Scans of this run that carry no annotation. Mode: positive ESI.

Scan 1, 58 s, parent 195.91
138.95 100
174.97 57
156.96 41
111.79 36
192.99 34
120.96 31
158.92 30
72.72 30
120.94 30
134.95 29
118.92 26
132.91 24
143.04 24
170.96 24

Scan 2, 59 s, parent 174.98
156.96 100
174.97 95
138.95 60
120.95 41
140.96 37
143.99 30
134.00 28
116.97 27
134.48 27
146.45 27
107.96 25
116.93 25
109.33 25
127.94 24

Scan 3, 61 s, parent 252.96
234.95 100
216.94 65
198.93 41
199.92 30
217.94 30
182.91 26
174.99 21
182.01 20
209.95 20
160.91 19
89.96 19
153.48 19
241.94 19
201.92 18

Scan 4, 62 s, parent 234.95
234.95 100
216.94 59
203.93 41
179.75 39
198.92 37
232.44 37
187.92 35
170.94 34
155.08 33
180.93 33
115.80 33
194.92 33
208.93 32
186.93 31

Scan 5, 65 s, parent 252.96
216.94 100
234.95 76
198.93 63
236.94 32
86.35 27
142.97 27
178.93 27
183.91 27
230.93 26
155.93 26
158.91 26
214.95 26
250.92 26
252.95 26

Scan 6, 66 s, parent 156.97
124.97 100
133.98 92
134.94 40
116.93 32
56.96 30
142.99 29
97.96 28
88.95 25
115.98 25
137.96 25
96.01 22
120.93 22
106.97 22
125.97 21

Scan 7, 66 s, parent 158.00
133.98 100
142.98 71
124.97 66
59.48 48
107.00 45
88.95 42
106.97 42
152.95 41
116.93 38
121.99 38
116.97 37
98.47 36
123.95 36
64.98 35

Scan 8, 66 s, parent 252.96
234.95 100
198.93 83
216.94 70
180.92 45
252.95 36
109.07 31
138.74 27
138.96 27
238.92 27
199.94 27
227.93 27
79.76 26
208.43 26
229.93 26

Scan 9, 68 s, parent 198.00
156.97 100
176.98 88
138.96 87
158.97 68
174.98 48
136.00 45
122.96 44
157.96 44
163.96 43
74.21 42
132.45 40
153.97 40
71.40 39
102.58 37

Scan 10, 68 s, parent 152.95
116.93 100
134.94 63
97.99 50
137.96 50
152.96 47
72.25 43
135.95 41
132.90 26
63.67 23

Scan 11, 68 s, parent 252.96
234.95 100
198.93 72
216.94 69
183.91 49
144.29 30
207.44 30
230.93 29
235.91 27
206.91 27
159.93 26
235.94 26
133.91 25
219.94 25
210.96 24

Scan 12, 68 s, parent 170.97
134.94 100
116.93 44
88.98 34
145.93 31
152.95 27
126.02 26
132.90 26
142.98 25
107.05 25
135.94 25
153.00 24
49.74 23
123.96 23
170.96 23

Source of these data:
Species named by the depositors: Actinomyces
MS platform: maXis
Data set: ICBG Stuffs Upload
Keywords: proteomics
Repository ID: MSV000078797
